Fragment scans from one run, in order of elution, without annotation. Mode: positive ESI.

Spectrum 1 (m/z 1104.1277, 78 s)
strong (>30%): 183.0999
medium (5-30%): 184.1088 355.0802 165.0893 776.6917 944.0074 217.0855 261.0753 181.0856 351.1010 945.0133 645.0878 781.3925 941.8192 759.1256 787.4628 952.7064 943.9561 814.1221 806.6954 814.0767 966.0218 791.4407 895.0248 905.3937 471.1630 489.2231 884.5443

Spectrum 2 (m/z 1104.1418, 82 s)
strong (>30%): 183.0999
medium (5-30%): 181.0828 165.0905 944.0056 58.0467 734.0316 495.4088 572.1187 609.4494 317.1394 577.8785 143.8415 455.1592 184.0968 205.0834 378.0760 680.8986 226.9871 422.8925 152.0322 488.4320 122.0671 203.0525 449.0921 579.1076 501.1523 943.9628 863.9090

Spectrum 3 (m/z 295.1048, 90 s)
strong (>30%): 183.1000
medium (5-30%): 205.0264 171.0802 161.0975 220.2257 203.1516 236.8980 181.0818 188.1083 212.0468 184.0973 131.0491 136.0713 214.8734 118.8849 123.0708 167.0649 71.9582 187.1441 203.0750 278.0659 165.0878 99.9721 109.0566 139.0480 293.1698 159.1174 267.0496

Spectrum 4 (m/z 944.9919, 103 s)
strong (>30%): 944.9999 230.0589 641.0286
medium (5-30%): 199.0797 422.9903 309.2079 535.5026 162.0225 369.1112 495.0103 777.4843 815.3593 613.0131 903.0975 391.4180 425.1974 484.2090 704.0987 943.2658 585.0511 908.0101 416.1235 806.2662 802.0203 883.6987 911.4406 912.7438 734.5106

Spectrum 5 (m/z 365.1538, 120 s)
strong (>30%): 207.1187 181.0818 168.0699 239.1405 244.1167 283.1253 307.1764 235.0592 264.8543 125.0931 175.1141 303.2163 230.0168 305.2105 158.1232 238.0409 243.1019 205.0839 204.0595 232.9573 277.0390 363.1892 183.0942 208.1014 251.1191 205.1365 260.0033 178.1266

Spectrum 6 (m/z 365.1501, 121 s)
strong (>30%): 335.1790 337.2864 121.0651 273.1037 203.0562 266.2931 252.1285 107.0846 143.0365 251.1570 123.0488 199.0237 279.1114 296.0607 333.1472 59.9697 167.0753 189.0887 233.8231 267.0497 123.0819 157.0723 187.1143 105.0307 166.9879 220.0724 290.1375 322.9696

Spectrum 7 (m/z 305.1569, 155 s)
strong (>30%): 137.0602 122.0356
medium (5-30%): 152.0587 138.0598 181.0643 94.0387 305.1537 153.0721 141.0679 165.0866 213.0966 110.9690 98.9764 105.0347 154.0752 148.9730 227.0857 182.9353 207.0498 213.1222 62.0022 171.0826 117.0276 137.8781 184.0909 139.0667 209.0575 211.0662

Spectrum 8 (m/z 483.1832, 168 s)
strong (>30%): 483.1827
medium (5-30%): 481.2617 137.0583 177.0572 251.1235 149.0556 281.1209 283.1527 285.1211 265.0854 203.9345 164.0893 204.0538 283.1159 136.0630 153.0955 226.1579 150.0721 221.0586 241.1442 125.0930 193.0173 268.1229 211.1414 245.0651 157.0174 167.0341 161.0091

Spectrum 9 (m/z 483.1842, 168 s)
strong (>30%): 483.1835
medium (5-30%): 481.2554 281.1346 267.1112 167.0675 351.1446 352.1336 241.1548 151.0333 251.1244 299.0790 283.1500 242.9995 137.0585 185.0175 226.1907 311.1444 199.0544 237.0081 229.0948 328.0745 231.0552 258.1137 265.0859 283.1068 108.0270 122.0340 183.0619

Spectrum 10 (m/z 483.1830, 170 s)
strong (>30%): 483.1826
medium (5-30%): 137.0626 133.0323 283.1479 256.1190 122.0355 207.1357 335.0805 276.0634 151.0374 481.2525 107.0496 150.0599 177.0534 238.0654 101.0066 281.1404 351.1440 139.0480 133.0644 286.0670 297.1281 131.0552 112.0399 135.0462 149.0589 237.1275 435.2191

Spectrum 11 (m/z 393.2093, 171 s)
strong (>30%): 393.2098
medium (5-30%): 186.1009 151.0328 235.9164 61.0089 169.1272 153.0536 249.0968 379.1781 195.0794 240.0913 367.1139 213.0351 265.1033 124.9951 167.0540 250.0706 309.0294 141.1165 176.1179 197.0680 98.9725 147.1173 165.0866 198.0876 206.0695 182.0543 95.0479

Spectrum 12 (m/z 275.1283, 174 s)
strong (>30%): 144.0581 115.0560 116.0605 157.0659 145.0651
medium (5-30%): 128.0617 146.0654 168.0576 185.0964 187.1166 173.0614 131.0475 178.0787 145.0471 195.0824 215.0702 119.0477 153.0669 171.0424 142.0721 161.0960 141.0702 173.0889 47.0369 133.0575 156.9053 168.1100 108.0621

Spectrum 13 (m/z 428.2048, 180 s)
strong (>30%): 184.0736 125.0006
medium (5-30%): 428.2014 215.1363 199.0375 245.1416 173.0910 104.1053 267.1635 166.0613 241.1432 120.0781 125.0951 65.9881 196.0138 229.0707 91.9639 117.0685 179.0379 185.0770 115.0336 411.1920 91.0546 129.9791 285.1866 131.0468 235.0773 367.1051

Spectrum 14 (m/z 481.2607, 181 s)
strong (>30%): 481.2613 137.0591
medium (5-30%): 297.1104 265.0885 267.1535 237.0955 138.0638 222.0680 282.0867 165.0713 205.0616 285.1143 225.0905 199.0767 209.1018 212.0830 283.0901 239.1136 235.0661 278.0876 194.0672 210.0698 239.0833 266.0816 183.0809 242.0208 197.0523 122.0349

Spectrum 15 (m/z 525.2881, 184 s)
strong (>30%): 525.2880
medium (5-30%): 219.0999 351.1406 222.0620
weak (<5%): 167.0683 181.0537 283.1514 281.1338 151.0431 267.1616 189.0932 267.1211 250.2785 322.1268 331.1214 523.2066 307.1067 210.1141 137.0628 473.8558 152.0689 271.1355 337.1049 146.0822 249.1133 271.2021 279.1196 280.1621

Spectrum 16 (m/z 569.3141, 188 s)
strong (>30%): 569.3133
medium (5-30%): 205.0498 181.0524 265.1358 256.0426 287.0465 267.1594 231.0582 206.0431 358.1440 78.0075 148.0111 312.1975
weak (<5%): 93.0291 103.0592 205.0895 211.0670 241.0830 151.0360 267.1892 229.1390 245.2051 309.1730 118.9976 123.0399 161.0949 219.0994 284.1030

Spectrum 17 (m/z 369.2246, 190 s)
strong (>30%): 369.2262 236.1398 148.0519 218.1274 367.2069 349.1913
medium (5-30%): 121.0623 149.0589 219.1355 351.2204 120.0631 136.0456 194.1364 91.0509 327.1819 103.0613 145.9740 100.0476 163.1151 177.0948 194.0921 251.1757 121.0907 237.1428 350.1588 367.1103 64.0751 109.1023

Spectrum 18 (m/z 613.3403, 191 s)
strong (>30%): 613.3436
medium (5-30%): 369.2215 351.1776 267.1585 351.1997 353.1862 181.0448 265.1454 305.1130 440.5364 272.1064 217.1322 367.2168 355.2102 370.2408 177.0632 441.1418 408.7375 370.2141 239.0695 219.0821
weak (<5%): 121.0657 323.1623 166.0845 334.7347 153.0511 296.1596 303.1572

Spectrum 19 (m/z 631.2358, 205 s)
strong (>30%): 631.2367
medium (5-30%): 181.0478 291.1334 499.2033 167.0756 223.1358 351.1678 151.0392 435.1650 629.3667 289.0747
weak (<5%): 184.0676 365.1888 149.0628 285.1075 333.1611 335.0926 105.0353 165.0738 227.0704 146.0677 155.8013 298.1339 330.4087 147.0571 245.0557 269.1510 367.2139

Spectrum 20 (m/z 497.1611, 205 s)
strong (>30%): 497.1646
medium (5-30%): 241.0845 495.2524 357.1086 151.0349 153.0573 265.1435 137.0595 149.0555 357.1368 140.0663 181.0428 168.0703 341.1314 64.9872 167.0698 326.1180 249.0844 494.2721 437.1404 227.1306 267.1527 213.0751 49.9486 112.9721 273.0979 131.0536 179.0860

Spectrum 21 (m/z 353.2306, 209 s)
strong (>30%): 353.2295 351.2137 335.2197 333.1599 351.1808
medium (5-30%): 205.0499 98.9745 237.1069 141.0268 107.0869 128.0683 247.0680 133.1057 95.0491 201.0821 231.0612 119.0827 258.1692 259.0901 52.9622 131.0467 263.1418 264.1233 209.1265 217.0590 219.0086 222.1151 225.9634

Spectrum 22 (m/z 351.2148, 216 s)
strong (>30%): 351.2143
medium (5-30%): 251.1264 333.2044 349.2016 293.1725 259.0814 72.9007 149.0643 153.0684 131.8903 143.8890 243.0149 161.0999 334.2166 94.0020 196.0555 231.1065 252.1282 258.0318 109.0669 215.0803 225.0199 244.2563 249.0938 260.0903 167.0772 205.1230 166.1178

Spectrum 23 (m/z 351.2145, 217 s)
strong (>30%): 351.2145
medium (5-30%): 349.1915 235.0927 333.1865 151.0381 155.0650 148.0425 293.1661 161.0604 165.0252 167.1213 195.0942 287.0868 335.2088 227.0736 199.0598 263.1062 284.7366 252.1412 260.0800 277.0963 283.0916 102.9502 272.1359 283.7778 173.0937 251.1183 260.2018

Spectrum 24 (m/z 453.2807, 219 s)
strong (>30%): 453.2819
medium (5-30%): 451.2642 177.0575 269.0482 223.0466 450.2600 98.8716 123.0455 435.2681 285.0924 451.3347 142.1839 151.0323 193.1099 217.0297 267.0916 394.2316 192.0034 152.9945 162.0735 306.0898 127.0734 241.0636 251.1282 299.1820 200.0402 128.0615 183.1183

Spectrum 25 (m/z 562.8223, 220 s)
strong (>30%): 344.1828 455.2621 227.1066 199.1080 342.1814 118.0881 214.1415 314.1762 183.1136 245.1319 171.1481 199.1454 120.0795 195.1061 473.2900 305.1435
medium (5-30%): 229.1187 278.1688 343.1799 217.1341 454.2323 267.1614 391.1935 427.2753 337.1076 167.0668 365.1283 137.0622

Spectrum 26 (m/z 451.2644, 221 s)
strong (>30%): 451.2595
medium (5-30%): 267.1609 449.2444 249.1466 435.2747 151.0725 265.1392 433.2482 214.0620 168.0716 272.1038 177.0563 289.1108 380.1317 179.0460 419.0125 189.1215 308.1670 234.0755 281.1781 345.1281 173.0991 169.0964 289.1798 161.0016 253.1082 353.6803 309.1276

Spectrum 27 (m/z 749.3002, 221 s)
strong (>30%): 749.2975
medium (5-30%): 275.0726 617.2544 133.0676 123.0422 119.0859 589.3268 175.1075 137.0604 155.0893 151.0744 123.0805 149.0961 165.0937 211.1096 265.0775 159.0762 95.0841 141.0753 167.0764 467.1410 207.1261 379.2091 213.1319 297.2047 618.2507
weak (<5%): 143.0822 177.0921

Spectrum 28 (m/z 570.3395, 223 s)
strong (>30%): 184.0726
medium (5-30%): 567.3283 91.0528 570.3465 104.1074 328.1216 161.0950 266.1520 167.0697 201.1246 184.1262 162.0681 267.0797 309.1661 310.1213 293.1475 305.1355 391.0878 529.3181 147.0479 567.3987 235.0592 301.1529 309.1262 202.1270 568.3541 231.1038 311.0965

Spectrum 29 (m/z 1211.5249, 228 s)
strong (>30%): 617.2561 618.2615
medium (5-30%): 619.2632 615.2481
weak (<5%): 616.2361 137.0586 621.1893 193.0889 161.0614

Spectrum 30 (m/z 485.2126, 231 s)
strong (>30%): 485.2113 161.0948 201.1301 159.1170
medium (5-30%): 171.1155 187.1468 167.0726 107.0866 135.0798 423.2870 435.2876 237.1336 213.1252 147.1182 133.0988 362.0002 402.2233 177.0764 405.2762 131.0916 132.0617 189.1187 175.1200 236.0740 273.0881 119.0476 191.1146 155.0855

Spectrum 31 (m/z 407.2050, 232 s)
strong (>30%): 251.1255 407.2021
medium (5-30%): 105.0694 405.1917 223.1329 122.0330 193.1348 102.0686 257.0472 195.0981 121.0300 132.0588 391.2448 405.2394 109.0626 228.0486 118.0797 171.0827 250.1572 249.1472 170.0751 199.0291 224.0933 349.1847 157.0747 183.0622 184.0478 107.0487

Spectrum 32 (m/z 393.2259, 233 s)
strong (>30%): 393.2245 391.2074
medium (5-30%): 149.0226 333.1664 177.1486 375.2115 235.0895 248.0593 223.1417 137.0623 128.0863 207.0928 111.0448 161.0908 193.1127 212.1075 109.0607 206.1239 245.1678 184.0748 239.0481 126.1002 204.9978 283.1017 152.0558 165.1250 249.0813 93.0693

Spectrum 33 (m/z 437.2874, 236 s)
strong (>30%): 437.2840 435.2576
medium (5-30%): 419.2737 377.2284 293.1253 151.0406 121.0649 335.1907 153.0954 271.1101 421.2781 215.0656 252.1257 209.1178 184.0801 127.0285 211.0401 255.1556 279.0778 124.0499 203.0918 319.1518 352.2168 90.0291 319.1925 137.0737 184.1206 244.1382

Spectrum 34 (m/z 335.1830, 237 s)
strong (>30%): 335.1841
medium (5-30%): 167.0704 222.0943 164.0815 277.2273 115.0570 160.9837 249.1690 149.0579 170.0775 107.0886 258.1850 121.0409 92.0611 202.1040 220.1311 237.0783 140.0603 187.0433 208.0896 280.0519 317.9716 119.0846 143.0866 207.1213 251.1219 180.0689 203.0776

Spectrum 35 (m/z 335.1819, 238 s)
strong (>30%): 335.1819
medium (5-30%): 151.0388 161.0518 123.0496 185.0903 153.0756 167.0724 142.0790 219.1349 309.0571 161.1023 238.1111 278.1052 333.1719 94.0636 184.0516 252.0712 274.2094 156.0991 182.0944 242.0670 291.2014 175.1138 177.0478 177.0928 181.0682 250.0579 107.8657

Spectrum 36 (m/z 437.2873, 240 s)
strong (>30%): 437.2848
medium (5-30%): 435.2576 419.2788 417.2510 377.2367 209.0773 267.1693 321.1633
weak (<5%): 111.0422 175.0690 199.0456 205.0886 265.1406 305.0987 137.0602 239.0662 195.0654 243.0827 245.1331 363.2605 131.1057 167.0800 240.1927 251.1280 220.1545 269.7855 145.0671 213.1448

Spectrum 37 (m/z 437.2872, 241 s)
strong (>30%): 437.2891
medium (5-30%): 435.2597 435.2397 419.2719 280.1485
weak (<5%): 435.1978 434.2702 419.3281 233.1453 127.0398 374.8348 151.1115 206.1295 401.2586 420.2873 109.0960 165.0074 159.0445 410.2182 162.0300 209.0862 109.0503 235.1017 417.2549 418.2635 121.0628 161.0923 199.0824

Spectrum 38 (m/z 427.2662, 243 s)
strong (>30%): 427.2668
medium (5-30%): 425.2123 227.0558 159.1198 184.0775 294.1443 231.0854 315.1205 100.1172 109.1085 167.0726 232.0658 109.0877 187.9774 279.0780 156.1341 193.1127 123.0796 370.1186 413.8429 105.0701 133.0369 207.0980 124.9952 172.9944 263.0871 179.1018 183.9993

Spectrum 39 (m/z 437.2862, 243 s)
strong (>30%): 437.2868 435.2668
medium (5-30%): 419.2782 377.2320 181.0497 211.1096 417.2647 252.1315 393.2395 201.9573 178.0860 135.8497 145.0683 165.9590 191.1008 217.1463 362.8027 157.1044 167.0765 232.0840 279.1644 209.0604 221.1118 357.7378 204.0282 125.0597 157.0847 434.2661

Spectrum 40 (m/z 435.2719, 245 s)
strong (>30%): 435.2713
medium (5-30%): 251.1239 433.2510 417.2603 419.2721 377.2340 335.1806
weak (<5%): 365.2216 154.0639 132.0878 333.2159 433.2199 180.0957 251.1610 233.1454 153.0512 302.7973 378.2263 188.8835 249.1880 96.9944 274.1966 175.1140 175.9966 418.8576 105.0368 153.1004 237.0509

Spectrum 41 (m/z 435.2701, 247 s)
strong (>30%): 435.2698
medium (5-30%): 433.2554 433.2250 335.1840 417.2618 181.0433 338.2370 377.2292 418.2657 320.1417 419.2661
weak (<5%): 420.2728 375.2043 173.0649 105.0123 246.0838 93.0712 175.0744 432.2578 123.0398 235.0985 416.2975 298.1304 333.1939 261.1063 149.0603 209.0229 317.1688

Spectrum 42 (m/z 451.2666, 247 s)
strong (>30%): 451.2651 335.1834 449.2500 309.1656
medium (5-30%): 251.1240 335.2204 377.1939 167.0697 431.2662 104.9858 433.2547 79.8748 433.1844 291.1575 171.0462 123.0332 184.0757 112.0482 159.1122 107.0475 193.1181 207.1671 374.1536 433.3109 393.2155 267.1576 154.0120 213.9444

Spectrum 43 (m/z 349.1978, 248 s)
strong (>30%): 349.1971
medium (5-30%): 149.0960 143.1125 57.9936 109.0626 259.0966 145.0673 163.1202 125.0618 198.0793 275.1819 337.2131 177.1274 135.0790 210.0707 105.0755 123.0399 196.0862 124.0543 175.0508 178.9927 248.0812 106.0787 107.0516 125.0974 128.0593 130.0766 143.0721

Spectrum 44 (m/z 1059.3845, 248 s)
strong (>30%): 1059.3734 649.2322 1057.3645 429.1497 205.0512 157.0971 271.1004
medium (5-30%): 188.1191 131.0854 385.1233 430.1566 175.0382 325.1091 650.2225 167.0718 207.0619 271.1299 181.0514 592.0164 415.1294 479.1943 483.1750 647.2003 191.0596 253.1313 125.0586 453.1508 119.0931

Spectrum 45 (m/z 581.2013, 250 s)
strong (>30%): 323.0916 579.3455 355.1142 153.0592 151.0356 252.0835
medium (5-30%): 296.0943 265.0838 295.0943 110.0415 245.0770 324.0898 191.0713 339.1279 356.1257 121.0286 421.2734 280.0860 206.0640 264.0707 267.1014 145.1028 225.0838 243.0925 325.1062 207.0811 224.0836 249.0881

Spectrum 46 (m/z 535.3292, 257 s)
strong (>30%): 421.2631 533.2997 261.1069 290.2131 519.3264 131.0422 325.0972 277.0874 477.2872 335.1806 309.1704 349.1884 417.2247 445.2642 167.1137 291.1574 193.0436 436.2628 459.2702 422.2419 437.2499 519.3737 149.0920 209.0795 221.1177 233.1299 249.1378 267.1563

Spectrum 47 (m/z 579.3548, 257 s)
strong (>30%): 577.3387 579.3512 463.2647 363.2139 324.1856 521.2986 465.2810
medium (5-30%): 307.1892 336.0968 233.0544 279.1511 405.2157 577.4114 464.2607 519.2751 562.3438 391.2449 309.1787 563.3759 319.1983 335.1749 345.2055 540.4742 379.2713 493.3128 479.2906 161.0596 389.1827

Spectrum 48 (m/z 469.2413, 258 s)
strong (>30%): 469.2396
medium (5-30%): 467.2770 235.1003 176.0468 266.0822 152.0419 133.1012 135.0814 174.0737 136.0955 139.0809 217.0504 219.1353 413.1014 435.2441 189.0586 249.1504 415.2195 221.0847 241.0816 267.1081 313.1364 315.0429 233.1091 351.2351 371.1293 138.0720 303.1136

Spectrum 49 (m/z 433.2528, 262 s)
strong (>30%): 227.1289 245.1387 171.1018
medium (5-30%): 125.0949 107.0874 228.1268 415.2344 172.1067 397.2262 97.1009 431.2578 135.0820 117.0669 119.0877 137.0599 103.1160 153.0908 235.1293 247.1489 108.0890 175.8385
weak (<5%): 101.0950 163.0873 118.0744 151.8556 416.2289 263.2227 398.2215

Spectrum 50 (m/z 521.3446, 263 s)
strong (>30%): 519.3209 521.3376
medium (5-30%): 293.1821 267.1276 518.3116 176.1207 307.1545 162.0732 94.8678 485.3167 167.1061 151.0676 161.0571 291.3343 180.0532 333.1702 193.1625 365.1541 322.1018 461.2762 492.3904 135.0767 165.1251 269.1366 295.1584 371.9304 518.2235 175.1127

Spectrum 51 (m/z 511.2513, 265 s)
strong (>30%): 511.2527 267.1190
medium (5-30%): 184.0688 323.1448 509.3983 341.1867 249.1096 258.0511 249.1544 188.1056 183.1076 329.0910 107.0816 203.0829 209.0950 405.7803 293.1392 212.1568 120.0891 157.1221 215.1387 234.2276 356.1788 135.0397 160.0870 208.0583 282.1684 346.1963

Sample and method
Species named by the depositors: Homo sapiens
Instrument: maXis
Study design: Swab samples were collected from a laptop surface and analysed by LC-MS/MS to profile surface chemistry.
Preparation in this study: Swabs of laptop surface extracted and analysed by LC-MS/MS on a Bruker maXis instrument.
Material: laptop surface swab
Setting: laptop surface
Dataset: laptop v3
Keywords: Laptop
Accession: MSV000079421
